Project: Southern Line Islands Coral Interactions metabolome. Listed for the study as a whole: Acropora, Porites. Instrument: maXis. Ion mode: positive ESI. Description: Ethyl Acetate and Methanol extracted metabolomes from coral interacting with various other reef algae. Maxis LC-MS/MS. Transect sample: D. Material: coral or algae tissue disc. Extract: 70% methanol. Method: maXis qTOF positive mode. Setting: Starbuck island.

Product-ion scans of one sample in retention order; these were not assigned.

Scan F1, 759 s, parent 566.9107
ProductMz	136.8932	156.9536	158.9653	218.1271	221.0943	226.9506	226.9840	227.9594	241.1849	282.3103	284.2903	343.3039	362.9367	407.3023	457.3474	471.3893	496.0765	508.5576	510.5564	511.5679	520.5857	563.3747	564.2704	564.3822	564.4942	564.6297	565.3025	565.3563
norm. int.	5	5	34	5	6	100	5	6	5	15	16	6	10	5	6	5	5	6	7	5	8	11	5	15	7	6	7	14

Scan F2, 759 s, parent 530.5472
ProductMz	123.0423	123.0786	132.9882	137.1294	158.9612	186.9958	191.1089	216.9235	235.1340	237.1047	253.1149	273.1117	280.1593	305.1619	321.2372	329.0470	351.2225	375.2808	388.7989	391.1995	403.3033	420.2739	433.3908	469.3247	510.2601	527.4493	528.2834	528.4567
norm. int.	32	32	36	31	32	31	32	31	32	50	37	38	54	32	33	31	39	50	43	31	32	35	35	33	39	31	32	100

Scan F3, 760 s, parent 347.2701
ProductMz	95.0607	96.0901	123.0411	149.0223	158.0902	161.0923	177.0929	193.0841	201.1341	202.9873	204.0322	235.1249	239.0814	246.8746	261.0610	273.1610	274.1916	289.1316	291.1250	291.1565	291.2506	316.1850	322.2551	328.1594	328.2315	329.1806	345.1429	345.2390
norm. int.	47	58	33	59	54	60	55	29	64	35	42	37	65	59	41	44	37	65	41	100	35	47	42	62	45	55	41	55

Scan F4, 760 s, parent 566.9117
ProductMz	123.0405	123.1203	158.9627	159.9589	175.1142	208.0944	217.1136	226.9514	227.9538	230.9860	254.2954	282.3117	284.2931	291.1583	363.1974	375.3300	415.3787	435.2647	473.3088	510.5668	520.5793	530.5204	563.3696	563.4049	564.3831	565.2795	565.3413	565.3553
norm. int.	6	7	43	6	6	6	6	100	10	6	8	17	15	6	8	6	7	6	6	10	6	8	10	7	21	7	8	9

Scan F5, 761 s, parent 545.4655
ProductMz	109.1005	135.0015	193.0806	221.1145	246.0835	275.1608	294.9949	319.2352	333.2222	373.1969	377.1793	389.2432	429.2315	445.3271	457.4401	458.3643	483.3248	487.3383	497.4195	530.4620	542.3224	542.4922	542.8556	543.3566	543.3936	543.4332	543.5114	543.5615
norm. int.	29	28	29	41	37	27	29	28	32	29	29	32	27	42	52	29	36	30	29	28	52	29	29	42	39	100	86	30

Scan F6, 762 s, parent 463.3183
ProductMz	108.0819	135.0822	158.9702	191.1521	221.1258	228.2650	229.1078	235.1251	249.1868	251.0786	261.1434	289.1032	293.1750	305.1754	308.1519	321.2255	326.7893	359.2071	373.2806	375.1364	393.2145	405.2545	443.3735	444.3179	461.2059	461.2605	461.3224	461.3552
norm. int.	62	58	61	61	55	53	54	85	53	53	55	66	66	52	67	54	60	78	54	52	61	54	67	62	66	85	86	100

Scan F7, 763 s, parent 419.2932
ProductMz	112.0472	137.0557	190.0614	193.0805	196.1042	211.1748	221.0639	241.1006	247.1709	248.1701	275.1340	285.1038	291.2429	293.1331	321.1545	331.2199	333.2036	341.1599	347.1728	359.1584	359.2150	361.1551	403.1261	416.2183	417.2022	417.2468	417.2938	417.3388
norm. int.	43	53	43	100	40	39	39	40	45	40	57	41	39	73	41	69	40	40	54	41	42	41	43	39	55	78	68	76

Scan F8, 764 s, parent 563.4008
ProductMz	107.0479	153.1710	158.9632	186.8455	209.0715	219.9172	226.9518	231.1642	268.3086	279.1199	282.3221	284.2977	289.1712	296.1854	317.8849	341.1414	349.2137	363.0882	458.1124	502.3985	503.2510	510.5754	548.5692	557.8710	560.5071	561.3604	561.4172	561.4362
norm. int.	7	7	32	7	7	8	100	7	7	8	10	11	7	7	7	8	10	8	8	7	9	12	9	8	12	22	9	9

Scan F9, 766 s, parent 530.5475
ProductMz	158.9647	173.1369	175.0355	198.1026	199.0506	226.9476	237.1495	247.2061	259.0580	278.1473	307.1442	320.2252	334.1644	346.1677	357.2684	376.2876	387.2501	399.2603	417.2540	418.4070	441.3282	443.3851	445.3766	487.3157	488.4851	527.3939	528.3951	528.4510
norm. int.	55	62	47	57	57	81	46	57	62	75	53	46	49	52	47	46	46	58	47	46	47	53	48	55	46	100	95	75

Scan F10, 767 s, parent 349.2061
ProductMz	123.0874	123.1094	131.9184	139.0697	141.0909	161.0619	171.0819	179.0609	197.1457	203.0978	209.0750	211.1175	217.0759	222.0867	246.1464	249.1469	251.1136	253.0799	263.1295	277.1391	279.1141	281.1862	289.1043	291.1516	293.1318	293.1626	347.1990	347.2598
norm. int.	60	49	51	41	47	43	40	64	63	43	49	63	64	46	46	47	71	79	49	61	36	39	51	43	44	49	100	59

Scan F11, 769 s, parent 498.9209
ProductMz	72.0804	90.9772	123.1157	137.0604	156.1338	158.9641	181.0876	226.9510	243.9461	254.2814	258.2891	261.1438	283.3088	289.2897	311.1925	325.0721	365.1983	429.2064	443.2400	478.5287	481.2507	485.3831	495.5726	496.3327	496.5414	496.8376	497.3190	497.3649
norm. int.	9	15	8	9	9	97	9	100	11	9	10	12	9	9	10	10	11	10	9	12	9	9	10	27	54	10	18	11

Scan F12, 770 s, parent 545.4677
ProductMz	175.0430	179.1377	207.1020	215.1646	276.9315	277.1351	282.2612	291.1614	305.1653	321.0868	361.2966	375.1870	439.2765	441.3271	445.3628	484.4583	485.2121	487.3188	488.4970	496.2966	499.2824	512.2972	527.4497	542.4213	543.3951	543.4315	543.4727	543.5634
norm. int.	38	36	35	43	37	39	37	38	46	41	38	38	37	41	36	45	38	36	54	36	38	37	45	47	100	95	48	43

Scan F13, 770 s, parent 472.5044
ProductMz	116.0517	128.1461	130.1615	131.1420	142.0662	155.1084	172.1124	173.1225	179.0311	200.9557	204.0827	262.1837	267.9842	273.1042	309.1314	335.1466	401.2937	403.3021	403.3341	413.2088	413.2717	413.3485	417.2673	432.2590	469.3646	469.5317	470.2822	470.5541
norm. int.	33	26	27	32	29	29	100	56	26	26	30	25	26	26	31	29	29	52	37	28	30	25	28	27	26	26	49	34

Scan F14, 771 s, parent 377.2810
ProductMz	90.9780	108.0514	123.0454	133.0616	163.1399	165.0905	173.0191	189.0864	191.1419	193.0785	195.1011	205.0797	209.1240	235.1309	249.1156	263.1296	275.1448	277.1360	277.1823	281.1362	317.1769	317.2031	320.2253	321.1983	347.2203	375.1758	375.2438	375.2863
norm. int.	32	45	45	40	35	41	39	38	33	62	35	32	38	39	39	40	32	35	32	33	34	34	36	32	33	42	100	61

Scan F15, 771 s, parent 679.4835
ProductMz	158.9659	193.1587	195.1360	208.1149	221.1623	226.9515	233.1817	242.9204	258.2834	295.0776	322.2515	333.1175	338.9954	367.2808	377.2767	401.1796	434.2530	545.5729	551.3142	552.3306	552.3707	567.8171	607.3845	611.4811	613.3281	615.4199	653.7564	677.4363
norm. int.	28	24	24	28	28	100	24	26	32	24	33	26	37	28	25	24	29	27	71	30	36	30	32	26	29	24	24	47

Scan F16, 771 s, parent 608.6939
ProductMz	83.1194	129.9825	130.1210	137.1354	181.0828	226.9526	282.3153	284.2987	296.3268	310.3337	319.1932	321.1306	321.2518	337.1985	339.0137	374.1094	408.2881	435.8928	520.5853	521.5709	539.2964	572.9127	573.5131	605.3565	605.4042	605.5104	605.8979	606.3719
norm. int.	47	30	30	34	32	34	100	34	68	31	34	31	34	34	34	36	38	31	53	32	36	36	36	52	68	31	31	47

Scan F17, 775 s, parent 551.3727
ProductMz	137.1319	158.9648	171.1716	189.0821	191.0220	219.0638	231.1448	237.1107	268.3052	282.3091	309.1611	337.1553	343.2124	349.2080	423.1189	443.3354	449.2624	464.5144	482.5187	492.5493	493.6590	512.3168	520.2581	533.3366	548.6187	549.3449	549.4356	549.6142
norm. int.	61	58	55	47	45	47	43	46	49	82	58	48	44	44	44	49	50	72	57	60	57	48	45	69	73	100	45	76

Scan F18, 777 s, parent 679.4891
ProductMz	117.0895	123.9431	133.0842	177.0129	200.9570	214.7591	226.9518	247.1648	294.1680	297.2141	315.1479	345.1456	367.1653	425.2571	451.3008	469.2771	495.2640	547.3627	553.2784	594.3602	607.3981	608.3928	611.4007	625.5220	664.4505	676.3987	677.3691	677.4510
norm. int.	27	26	29	27	28	27	100	38	26	26	28	25	26	27	26	27	43	25	26	29	38	39	33	27	31	28	35	61

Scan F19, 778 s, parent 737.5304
ProductMz	123.1168	124.0904	158.9684	197.9806	207.0150	226.9522	274.1667	284.1628	289.2211	311.9329	345.2224	362.9235	387.3228	397.2013	430.9180	431.8118	445.3960	474.3912	477.9135	485.2513	567.9863	611.5436	652.3868	668.4421	669.5901	687.1112	697.3698	734.4747
norm. int.	32	32	29	36	30	100	28	35	36	34	34	30	29	33	30	39	30	29	45	48	32	54	28	30	30	30	34	30

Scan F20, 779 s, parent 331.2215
ProductMz	169.9730	189.0299	203.1016	229.1219	237.1108	241.0562	254.0288	263.1244	265.1461	273.1688	303.1440	313.2099	314.1264	319.9882	328.7452	328.8102	329.2254
norm. int.	63	58	79	75	58	21	100	53	70	61	79	44	54	61	61	33	60

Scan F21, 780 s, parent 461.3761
ProductMz	106.9519	127.0409	137.1314	158.9715	199.0882	205.0778	226.9509	234.0803	235.1137	236.1984	257.0769	263.2115	275.1626	281.1075	303.2029	305.2283	321.1000	323.1290	335.2220	372.2541	396.2098	401.2680	401.3103	403.2828	427.2533	428.2330	459.2616	459.3466
norm. int.	39	42	44	52	42	45	72	43	55	40	49	48	42	48	47	50	47	40	47	44	40	85	64	64	51	46	70	100

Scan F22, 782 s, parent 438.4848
ProductMz	123.1109	124.0712	137.0996	139.0806	149.0627	164.9182	168.1725	177.0176	179.0732	183.0663	186.1821	187.1880	191.0692	200.2024	205.1554	214.2157	224.0920	227.0634	242.2509	255.1248	286.1760	301.1410	327.2169	347.1811	393.2596	435.2297	435.2878	436.2618
norm. int.	38	48	40	57	45	41	46	50	40	46	69	100	38	43	40	38	41	46	48	43	41	41	39	43	41	64	46	40

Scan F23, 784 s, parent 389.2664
ProductMz	123.0848	125.0556	144.9823	149.0170	170.0858	224.9874	233.1536	246.1550	251.1609	257.0781	261.1437	264.8070	289.1349	305.1305	307.2340	313.1898	321.1616	324.1254	327.1819	329.1685	331.1931	333.1418	347.2303	347.3008	363.0275	369.1931	373.2447	387.2434
norm. int.	83	76	79	76	66	98	85	79	77	62	87	66	62	89	70	100	100	66	72	68	62	72	70	62	62	83	66	62

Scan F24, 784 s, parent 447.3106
ProductMz	108.0820	123.0406	134.9944	158.9607	161.0210	178.0577	179.0630	179.1003	188.9928	189.0831	193.0502	217.0811	226.9530	253.1488	262.1578	264.0788	269.1485	313.1934	316.1556	337.1754	346.1963	361.3306	373.3118	399.2294	445.2665	445.3207	445.3643	445.4298
norm. int.	30	34	30	82	28	28	30	30	39	28	28	30	30	28	31	34	28	28	33	31	28	34	28	37	50	38	100	32

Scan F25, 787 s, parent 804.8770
ProductMz	158.9653	199.0979	226.9533	227.9596	257.1292	285.0300	293.0800	293.1306	294.2120	294.9366	295.1075	295.1945	362.9305	430.9100	483.5826	508.5426	516.2919	566.8756	583.5455	583.7042	634.8716	672.9363	702.8769	707.3649	736.8708	801.6398	802.0707	802.4540
norm. int.	24	23	100	23	20	25	25	21	23	24	21	21	41	70	24	31	22	22	22	21	34	24	58	24	21	24	23	23

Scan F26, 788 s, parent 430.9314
ProductMz	77.0815	90.9749	106.0760	137.0977	158.9631	226.9529	229.8588	244.2227	246.1487	253.0348	263.1610	295.0014	300.7413	304.9879	311.2099	311.2977	315.1794	319.2251	320.1636	323.8996	333.2108	355.2125	364.2040	375.2370	389.1704	415.2199	429.2474	429.3080
norm. int.	5	8	4	5	100	17	6	5	5	4	4	5	6	4	5	6	5	6	4	5	6	6	5	5	5	5	8	16

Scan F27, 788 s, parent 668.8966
ProductMz	150.1342	158.9634	161.0993	163.1216	191.0285	226.9510	228.9604	273.1863	277.1714	294.9329	325.0628	362.9234	427.2581	430.9108	431.9337	432.9197	443.1476	498.8925	530.5637	553.3389	566.8842	577.2828	634.8642	636.8775	665.4366	666.3022	666.5078	667.3670
norm. int.	15	34	12	13	15	100	11	17	13	20	15	59	11	42	12	14	13	16	11	12	29	13	19	12	17	11	13	16

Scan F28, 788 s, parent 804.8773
ProductMz	117.0959	142.0993	158.9627	175.1429	190.0916	226.9493	227.9562	249.2184	293.1685	294.9467	295.1594	297.1075	297.1645	310.9010	362.9231	379.9205	385.1524	395.0981	395.1654	430.9102	498.9012	522.5936	531.0115	566.8936	739.4985	770.8404	801.4672	801.5743
norm. int.	14	13	12	12	12	100	18	12	13	13	32	11	15	11	19	12	11	11	15	46	16	13	11	21	11	15	11	12

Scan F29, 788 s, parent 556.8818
ProductMz	158.9598	181.1277	216.9205	218.9177	226.9505	233.1718	267.1538	284.9055	286.6989	286.9460	297.2448	298.9148	309.1767	352.8933	362.9198	366.8975	366.9287	421.2931	455.2583	462.1725	489.2889	525.3487	536.6586	553.5965	554.3188	554.3691	555.2836	555.3734
norm. int.	9	10	23	9	100	12	9	10	10	10	11	10	11	20	10	9	10	11	13	10	10	10	10	12	9	10	14	32

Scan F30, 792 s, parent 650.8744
ProductMz	106.9506	122.9220	147.0078	156.9562	157.0859	174.9373	226.9538	242.9250	247.0875	261.2188	306.8970	308.8941	310.9120	317.1911	341.2936	367.1858	378.8962	381.2306	383.0905	434.2617	473.3059	508.7151	512.2767	581.2085	603.3878	648.4549	649.3018	650.8748
norm. int.	15	8	8	8	8	20	25	100	10	8	9	7	7	8	9	8	8	9	8	10	8	9	8	9	8	10	8	9

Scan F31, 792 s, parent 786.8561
ProductMz	106.9495	123.0787	158.9613	158.9774	194.0700	226.9506	242.9279	278.1808	279.1203	279.1510	294.9377	306.8935	307.1132	308.8876	377.1340	378.9071	390.2290	394.1944	405.1364	430.9192	437.2323	445.8897	481.2194	514.8259	583.8843	584.8369	650.8494	670.6535
norm. int.	23	21	24	36	23	100	86	22	20	28	35	22	27	23	24	38	21	21	25	23	21	26	22	21	28	21	23	21

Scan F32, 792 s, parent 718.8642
ProductMz	75.0302	160.1289	174.9362	189.1742	200.9508	226.9498	240.9070	242.9250	263.1685	280.1862	291.2339	294.9445	309.8959	312.0193	362.9303	363.9321	378.9009	379.9344	405.2646	416.8456	444.8732	446.8795	459.3036	585.4387	655.4019	663.8260	716.6722	717.2638
norm. int.	19	19	21	19	20	100	21	58	24	25	20	20	22	22	55	21	49	19	21	20	24	25	20	22	20	20	19	19

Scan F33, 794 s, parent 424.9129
ProductMz	137.0586	140.1422	172.0701	209.1356	214.9218	220.9316	232.9283	249.0906	250.9426	253.0992	261.0386	279.1343	280.0329	288.9208	289.1351	289.9230	301.1189	317.1662	323.1742	344.8768	369.1448	379.0264	380.8847	381.2033	387.1407	394.7872	404.8559	423.2825
norm. int.	20	17	23	16	25	100	24	16	18	18	17	16	17	65	16	18	18	17	16	30	17	18	32	18	16	18	17	16

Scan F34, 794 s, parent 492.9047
ProductMz	90.9723	97.0642	158.9623	167.0347	170.9571	214.9205	220.0981	220.8636	220.9342	221.9505	250.9380	288.9264	300.9186	304.0583	315.0571	318.7857	351.1555	378.3176	385.9903	405.0762	406.1665	424.8031	427.0294	462.3241	469.7876	490.3323	491.1898	491.2839
norm. int.	35	32	31	35	31	34	31	45	71	41	31	100	40	34	32	58	36	39	35	33	35	36	32	32	31	58	31	48

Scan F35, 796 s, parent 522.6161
ProductMz	117.0960	166.0710	167.0676	178.1269	181.0770	195.1022	205.0906	214.9187	216.9552	220.9329	227.1722	235.1224	251.1232	268.2939	270.3196	282.8970	287.1038	300.0138	349.1656	371.2422	409.2920	410.9728	421.9351	425.3188	438.3303	438.8013	463.2604	520.3204
norm. int.	68	85	53	81	60	50	66	59	68	100	51	54	50	50	63	63	68	53	56	57	60	53	50	56	68	53	60	53

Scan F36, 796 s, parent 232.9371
ProductMz	53.9152	96.9286	98.9574	98.9733	113.0714	113.9578	123.0363	124.9400	129.0218	130.9331	132.9557	132.9902	134.9529	140.9181	140.9417	140.9724	143.0025	143.9967	158.9261	160.9176	163.9769	167.9151	172.9349	176.0731	176.9388	181.0181	190.9434	192.8790
norm. int.	38	27	27	30	41	38	31	35	29	63	40	40	27	36	36	34	48	36	100	28	31	27	29	38	29	29	35	56

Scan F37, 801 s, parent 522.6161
ProductMz	101.0553	140.1394	163.0683	168.9716	207.1623	251.9314	277.1916	311.1470	331.8102	335.8176	340.8808	342.7648	342.8828	349.8242	351.2141	375.0022	381.1206	383.1165	391.2074	408.2578	409.2235	419.2411	434.8743	442.1849	465.2460	480.5414	519.2994	520.8154
norm. int.	100	76	62	75	65	89	93	78	64	62	64	65	78	69	73	67	82	67	87	82	62	69	76	95	71	67	76	73

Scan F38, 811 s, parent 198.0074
ProductMz	56.0641	56.9167	106.9943	108.9883	116.9365	116.9755	117.9570	118.9274	120.9538	122.9510	134.9415	138.9604	140.9612	144.9202	151.0064	156.9687	157.9773	158.1825	158.9681	168.0442	174.9788	176.9817	180.0822	193.0007
norm. int.	38	31	43	42	39	46	29	33	70	70	42	70	44	35	34	88	44	20	31	31	100	43	13	33

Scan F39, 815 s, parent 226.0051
ProductMz	97.9678	98.9609	100.9338	101.9488	104.9597	116.9698	118.9640	120.9566	120.9937	122.9689	138.9623	141.0690	141.9569	148.9609	150.9449	156.9654	161.9542	162.0074	164.9032	164.9594	166.9602	167.9200	174.9854	176.9888	178.0549	180.8999	201.8594	208.1170
norm. int.	29	39	42	39	32	39	31	38	28	35	100	35	32	33	29	28	51	30	33	29	27	28	43	45	33	36	30	29

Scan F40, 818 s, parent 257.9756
ProductMz	112.9530	113.0588	115.0141	121.0684	124.0186	136.9207	138.8959	138.9662	154.9318	154.9797	156.9832	162.9134	172.9402	174.9800	177.9518	187.9193	190.9545	198.9072	199.9162	200.9249	203.9323	206.9247	210.8657	212.9198	216.9524	217.9416	234.9516	236.9500
norm. int.	47	38	20	29	20	100	26	29	53	24	35	27	25	38	38	34	22	36	32	39	26	31	38	23	19	29	28	30

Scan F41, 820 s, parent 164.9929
ProductMz	87.9414	102.0099	110.0547	115.0525	119.0576	121.0903	124.0784	129.0693	132.0805	134.0665	149.1167
norm. int.	29	21	12	29	20	27	100	18	29	25	29

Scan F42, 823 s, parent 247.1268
ProductMz	106.9470	122.0931	127.0691	131.0690	135.0512	138.0618	145.0877	162.9360	177.9090	177.9382	185.9244	186.9244	189.9654	197.1144	203.9359	216.9403	234.8922
norm. int.	23	24	28	27	100	40	24	32	35	51	32	23	40	30	40	40	18

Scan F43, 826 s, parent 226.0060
ProductMz	98.9613	101.9495	104.9536	114.9498	120.0259	121.9546	127.9636	130.9733	138.9626	139.9603	140.9155	142.9000	144.9272	148.9483	150.8863	156.9738	163.9386	166.9595	167.9201	174.9481	174.9870	175.9816	176.9811	184.9647	185.9244	185.9705	186.9408	192.8788
norm. int.	28	30	33	38	34	36	40	30	100	39	34	39	23	42	24	77	35	71	31	33	44	48	42	33	28	41	59	26
